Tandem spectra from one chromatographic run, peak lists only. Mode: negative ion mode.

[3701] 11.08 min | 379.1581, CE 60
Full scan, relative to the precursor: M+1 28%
1) (50.9321 m/z, 51)
2) (61.9868 m/z, 42)
3) (99.9244 m/z, 999)
4) (115.9194 m/z, 124)
5) (116.9272 m/z, 966)
6) (177.1502 m/z, 49)

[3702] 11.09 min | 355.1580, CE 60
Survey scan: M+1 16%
1) (61.9869 m/z, 65)
2) (79.8815 m/z, 35)
3) (99.9243 m/z, 750)
4) (100.9241 m/z, 40)
5) (115.9197 m/z, 153)
6) (116.9272 m/z, 999)
7) (205.2350 m/z, 45)

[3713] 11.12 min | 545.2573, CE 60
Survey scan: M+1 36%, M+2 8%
1) (54.0441 m/z, 16)
2) (61.9869 m/z, 42)
3) (99.9244 m/z, 999)
4) (100.9325 m/z, 26)
5) (113.8584 m/z, 18)
6) (115.9194 m/z, 155)
7) (116.9271 m/z, 176)
8) (223.1523 m/z, 23)
9) (319.6558 m/z, 23)
10) (337.2550 m/z, 20)

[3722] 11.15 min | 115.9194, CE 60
1) (99.9244 m/z, 999)
2) (100.9245 m/z, 71)
3) (115.9195 m/z, 107)

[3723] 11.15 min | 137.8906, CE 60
1) (85.0223 m/z, 23)
2) (90.9324 m/z, 25)
3) (93.0331 m/z, 145)
4) (99.9244 m/z, 999)
5) (100.9245 m/z, 414)
6) (101.9228 m/z, 138)
7) (137.8906 m/z, 153)

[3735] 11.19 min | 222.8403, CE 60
1) (61.9867 m/z, 59)
2) (99.9245 m/z, 999)
3) (100.9242 m/z, 55)
4) (137.0866 m/z, 42)

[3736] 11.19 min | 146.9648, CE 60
1) (61.9869 m/z, 999)
2) (116.9196 m/z, 12)
3) (117.9180 m/z, 11)

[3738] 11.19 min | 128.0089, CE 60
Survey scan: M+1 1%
1) (53.2077 m/z, 624)
2) (67.9367 m/z, 710)
3) (81.2356 m/z, 807)
4) (85.5685 m/z, 723)
5) (94.2165 m/z, 827)
6) (99.9237 m/z, 999)

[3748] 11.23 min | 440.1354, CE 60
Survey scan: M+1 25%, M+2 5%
1) (61.9868 m/z, 50)
2) (67.9408 m/z, 22)
3) (99.9244 m/z, 875)
4) (100.9323 m/z, 44)
5) (115.9191 m/z, 182)
6) (116.9273 m/z, 999)
7) (117.9268 m/z, 34)
8) (315.3778 m/z, 26)

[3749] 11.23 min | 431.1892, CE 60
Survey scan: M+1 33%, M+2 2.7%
1) (61.9868 m/z, 24)
2) (77.0396 m/z, 29)
3) (82.1018 m/z, 31)
4) (90.0556 m/z, 26)
5) (99.9243 m/z, 999)
6) (100.9247 m/z, 41)
7) (100.9315 m/z, 29)
8) (115.9191 m/z, 135)
9) (116.9271 m/z, 733)
10) (119.1595 m/z, 25)
11) (303.2683 m/z, 25)
12) (349.3642 m/z, 29)
13) (395.3162 m/z, 26)

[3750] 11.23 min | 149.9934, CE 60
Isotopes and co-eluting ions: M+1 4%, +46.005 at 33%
1) (62.5635 m/z, 39)
2) (75.8039 m/z, 40)
3) (92.3454 m/z, 54)
4) (118.8984 m/z, 999)
5) (124.9955 m/z, 55)
6) (130.1727 m/z, 48)

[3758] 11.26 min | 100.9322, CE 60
1) (99.9244 m/z, 999)
2) (100.9245 m/z, 68)
3) (100.9322 m/z, 84)
4) (100.9597 m/z, 15)

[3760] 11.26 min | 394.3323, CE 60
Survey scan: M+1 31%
1) (61.9383 m/z, 615)
2) (61.9868 m/z, 999)
3) (142.1863 m/z, 794)
4) (273.9517 m/z, 746)

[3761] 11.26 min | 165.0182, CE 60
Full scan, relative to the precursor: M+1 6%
1) (54.9638 m/z, 359)
2) (56.0322 m/z, 375)
3) (61.9870 m/z, 553)
4) (66.0081 m/z, 999)
5) (73.9721 m/z, 380)
6) (136.1211 m/z, 492)

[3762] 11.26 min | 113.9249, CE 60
1) (97.9299 m/z, 999)
2) (113.9248 m/z, 222)

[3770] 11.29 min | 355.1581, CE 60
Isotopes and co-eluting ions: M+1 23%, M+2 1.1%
1) (61.9868 m/z, 31)
2) (99.9244 m/z, 924)
3) (100.9248 m/z, 42)
4) (100.9318 m/z, 31)
5) (115.9193 m/z, 196)
6) (116.9271 m/z, 999)
7) (117.9276 m/z, 41)
8) (182.1812 m/z, 24)
9) (246.2626 m/z, 25)

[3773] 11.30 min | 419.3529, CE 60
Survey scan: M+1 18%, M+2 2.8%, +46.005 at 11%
1) (51.1989 m/z, 451)
2) (60.3370 m/z, 659)
3) (61.9867 m/z, 648)
4) (92.3445 m/z, 999)
5) (260.7366 m/z, 581)

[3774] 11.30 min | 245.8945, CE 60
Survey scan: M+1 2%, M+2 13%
1) (61.9869 m/z, 999)
2) (78.0601 m/z, 10)
3) (91.9195 m/z, 15)
4) (99.9241 m/z, 24)
5) (121.9188 m/z, 14)
6) (242.1417 m/z, 13)

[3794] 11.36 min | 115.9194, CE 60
1) (99.9244 m/z, 999)
2) (100.9245 m/z, 77)
3) (115.9194 m/z, 111)

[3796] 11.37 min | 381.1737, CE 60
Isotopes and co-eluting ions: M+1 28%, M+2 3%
1) (99.9244 m/z, 962)
2) (100.9244 m/z, 47)
3) (100.9322 m/z, 51)
4) (115.9193 m/z, 214)
5) (116.9272 m/z, 999)
6) (117.9273 m/z, 48)

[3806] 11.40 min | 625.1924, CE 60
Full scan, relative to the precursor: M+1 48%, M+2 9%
1) (61.9867 m/z, 76)
2) (99.9244 m/z, 999)
3) (180.8925 m/z, 93)
4) (580.0544 m/z, 85)

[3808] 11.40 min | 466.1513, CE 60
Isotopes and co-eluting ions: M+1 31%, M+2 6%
1) (61.9868 m/z, 50)
2) (84.9371 m/z, 29)
3) (99.9244 m/z, 845)
4) (100.9246 m/z, 35)
5) (100.9320 m/z, 55)
6) (115.9195 m/z, 215)
7) (116.9272 m/z, 999)
8) (117.9271 m/z, 19)

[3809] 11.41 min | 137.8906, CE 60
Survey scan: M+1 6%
1) (55.9637 m/z, 42)
2) (71.0895 m/z, 45)
3) (99.9244 m/z, 999)
4) (100.9245 m/z, 490)
5) (101.9227 m/z, 270)
6) (137.8905 m/z, 92)

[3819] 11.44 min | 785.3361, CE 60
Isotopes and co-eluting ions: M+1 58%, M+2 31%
1) (99.9242 m/z, 793)
2) (101.9562 m/z, 87)
3) (115.9190 m/z, 112)
4) (116.9271 m/z, 999)
5) (248.0284 m/z, 87)
6) (258.9557 m/z, 109)
7) (520.9346 m/z, 112)
8) (548.6401 m/z, 105)
9) (584.7344 m/z, 100)
10) (594.9246 m/z, 105)
11) (719.0097 m/z, 102)
12) (766.5950 m/z, 107)

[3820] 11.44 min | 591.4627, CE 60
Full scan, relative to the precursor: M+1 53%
1) (61.9528 m/z, 768)
2) (361.7017 m/z, 881)
3) (404.9345 m/z, 802)
4) (520.9501 m/z, 999)

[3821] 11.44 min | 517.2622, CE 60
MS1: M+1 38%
1) (50.9962 m/z, 102)
2) (85.0694 m/z, 94)
3) (99.9244 m/z, 999)
4) (123.0072 m/z, 106)

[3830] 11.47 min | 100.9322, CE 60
1) (83.9295 m/z, 56)
2) (100.9322 m/z, 999)

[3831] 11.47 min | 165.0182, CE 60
1) (61.9867 m/z, 171)
2) (66.0084 m/z, 999)
3) (89.9242 m/z, 230)
4) (112.0855 m/z, 145)
5) (117.1116 m/z, 139)

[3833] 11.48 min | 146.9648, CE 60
1) (61.9869 m/z, 999)
2) (117.9177 m/z, 11)

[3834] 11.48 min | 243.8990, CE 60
1) (61.9869 m/z, 999)
2) (89.9242 m/z, 19)
3) (119.9228 m/z, 16)

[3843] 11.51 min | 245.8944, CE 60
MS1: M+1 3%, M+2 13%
1) (61.9869 m/z, 999)
2) (91.9197 m/z, 13)

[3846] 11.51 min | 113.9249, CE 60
1) (97.9299 m/z, 999)
2) (113.9249 m/z, 201)

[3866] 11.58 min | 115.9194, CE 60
1) (99.9244 m/z, 999)
2) (100.9245 m/z, 75)
3) (115.9193 m/z, 118)

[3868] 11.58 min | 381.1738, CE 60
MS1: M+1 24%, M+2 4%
1) (78.9472 m/z, 40)
2) (99.9244 m/z, 980)
3) (100.9250 m/z, 51)
4) (100.9321 m/z, 69)
5) (115.9191 m/z, 199)
6) (116.9272 m/z, 999)
7) (131.8969 m/z, 47)
8) (177.9059 m/z, 42)
9) (222.1094 m/z, 47)
10) (225.8158 m/z, 47)

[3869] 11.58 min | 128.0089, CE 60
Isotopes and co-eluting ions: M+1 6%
1) (50.6729 m/z, 465)
2) (53.8708 m/z, 477)
3) (80.4683 m/z, 519)
4) (92.3416 m/z, 887)
5) (99.9244 m/z, 999)
6) (106.1931 m/z, 623)
7) (120.0393 m/z, 592)
8) (121.5709 m/z, 538)

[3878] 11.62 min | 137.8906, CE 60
1) (93.0331 m/z, 165)
2) (99.9245 m/z, 999)
3) (100.9245 m/z, 330)
4) (101.9227 m/z, 152)
5) (136.0816 m/z, 24)
6) (137.8909 m/z, 116)

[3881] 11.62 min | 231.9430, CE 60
1) (61.9869 m/z, 999)
2) (99.9241 m/z, 16)
3) (132.8991 m/z, 12)
4) (223.1260 m/z, 12)

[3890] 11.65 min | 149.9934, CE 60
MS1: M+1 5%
1) (52.1181 m/z, 131)
2) (52.8955 m/z, 125)
3) (56.8471 m/z, 129)
4) (59.5356 m/z, 125)
5) (71.2584 m/z, 139)
6) (73.0508 m/z, 132)
7) (108.3229 m/z, 144)
8) (118.8982 m/z, 999)
9) (124.6905 m/z, 169)
10) (134.7482 m/z, 167)

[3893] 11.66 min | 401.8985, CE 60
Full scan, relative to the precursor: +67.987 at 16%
1) (61.9869 m/z, 999)
2) (68.1186 m/z, 16)
3) (69.6844 m/z, 16)
4) (74.5956 m/z, 17)
5) (85.2886 m/z, 17)
6) (92.3412 m/z, 78)
7) (92.3466 m/z, 23)
8) (92.9617 m/z, 24)
9) (101.5634 m/z, 19)
10) (270.6923 m/z, 23)
11) (348.5740 m/z, 19)
12) (390.9102 m/z, 20)

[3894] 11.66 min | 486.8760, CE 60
1) (80.4343 m/z, 537)
2) (92.3404 m/z, 999)
3) (92.3460 m/z, 862)
4) (96.2052 m/z, 428)
5) (124.3587 m/z, 501)
6) (174.6326 m/z, 423)

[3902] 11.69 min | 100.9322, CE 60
1) (99.9244 m/z, 999)
2) (100.9246 m/z, 85)
3) (100.9322 m/z, 82)
4) (100.9594 m/z, 47)

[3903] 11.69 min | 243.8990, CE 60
1) (61.9869 m/z, 999)
2) (89.9243 m/z, 22)
3) (119.9226 m/z, 12)

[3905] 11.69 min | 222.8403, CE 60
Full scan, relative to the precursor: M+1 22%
1) (58.9744 m/z, 56)
2) (61.9868 m/z, 300)
3) (99.9244 m/z, 999)
4) (100.9245 m/z, 107)
5) (181.9502 m/z, 72)

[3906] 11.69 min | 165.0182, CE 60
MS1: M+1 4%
1) (61.9869 m/z, 182)
2) (66.0083 m/z, 999)
3) (78.0529 m/z, 114)
4) (108.8483 m/z, 153)
5) (127.0890 m/z, 123)
6) (138.1189 m/z, 126)

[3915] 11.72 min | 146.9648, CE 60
1) (61.9869 m/z, 999)

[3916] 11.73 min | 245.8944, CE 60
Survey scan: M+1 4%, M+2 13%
1) (61.9869 m/z, 999)
2) (91.9197 m/z, 16)

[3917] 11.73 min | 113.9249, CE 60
1) (97.9299 m/z, 999)
2) (113.9249 m/z, 234)

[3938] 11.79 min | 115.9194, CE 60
1) (99.9244 m/z, 999)
2) (100.9246 m/z, 80)
3) (115.9194 m/z, 113)

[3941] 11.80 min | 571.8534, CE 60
1) (80.0016 m/z, 819)
2) (132.1626 m/z, 762)
3) (244.0542 m/z, 814)
4) (465.2382 m/z, 999)
5) (551.7881 m/z, 854)

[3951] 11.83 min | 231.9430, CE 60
1) (61.9869 m/z, 999)
2) (122.2511 m/z, 11)
3) (141.7475 m/z, 10)

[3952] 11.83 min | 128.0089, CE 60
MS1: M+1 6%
1) (62.5499 m/z, 714)
2) (73.2735 m/z, 677)
3) (117.4016 m/z, 999)
4) (122.0430 m/z, 784)
5) (123.8320 m/z, 713)

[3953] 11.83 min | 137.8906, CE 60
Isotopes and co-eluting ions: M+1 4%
1) (93.0331 m/z, 219)
2) (99.9243 m/z, 999)
3) (100.9246 m/z, 347)
4) (101.9226 m/z, 171)
5) (101.9284 m/z, 34)
6) (111.8964 m/z, 33)
7) (124.1428 m/z, 29)
8) (137.8898 m/z, 50)

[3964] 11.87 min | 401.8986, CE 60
1) (58.7428 m/z, 13)
2) (61.9869 m/z, 999)
3) (62.2241 m/z, 13)
4) (92.3400 m/z, 24)
5) (92.3450 m/z, 44)
6) (118.5574 m/z, 14)
7) (238.7158 m/z, 15)
8) (285.1439 m/z, 17)
9) (317.3652 m/z, 16)

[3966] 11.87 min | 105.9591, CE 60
1) (57.9650 m/z, 24)
2) (64.0052 m/z, 30)
3) (65.0132 m/z, 39)
4) (105.9591 m/z, 999)

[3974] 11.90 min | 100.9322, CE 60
1) (99.9244 m/z, 999)
2) (100.9245 m/z, 83)
3) (100.9322 m/z, 81)
4) (100.9595 m/z, 54)

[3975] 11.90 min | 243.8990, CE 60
1) (61.9869 m/z, 999)
2) (89.9242 m/z, 29)

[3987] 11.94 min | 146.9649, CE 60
1) (61.9869 m/z, 999)

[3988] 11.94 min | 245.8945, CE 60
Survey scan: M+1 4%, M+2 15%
1) (61.9869 m/z, 999)
2) (63.9912 m/z, 11)
3) (91.9199 m/z, 18)

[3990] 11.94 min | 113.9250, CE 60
1) (83.3854 m/z, 10)
2) (89.7137 m/z, 10)
3) (97.9299 m/z, 999)
4) (113.9249 m/z, 254)

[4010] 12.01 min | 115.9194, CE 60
1) (99.9244 m/z, 999)
2) (100.9245 m/z, 83)
3) (115.9193 m/z, 135)

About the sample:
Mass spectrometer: Thermo Q Exactive Orbitrap
Run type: pooled QC
Run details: duration: 2 weeks; chromatography: Reversed phase; ACQUITY UPLC HSS T3 (100 x 2.1mm, 1.8um); material: Feces
Title: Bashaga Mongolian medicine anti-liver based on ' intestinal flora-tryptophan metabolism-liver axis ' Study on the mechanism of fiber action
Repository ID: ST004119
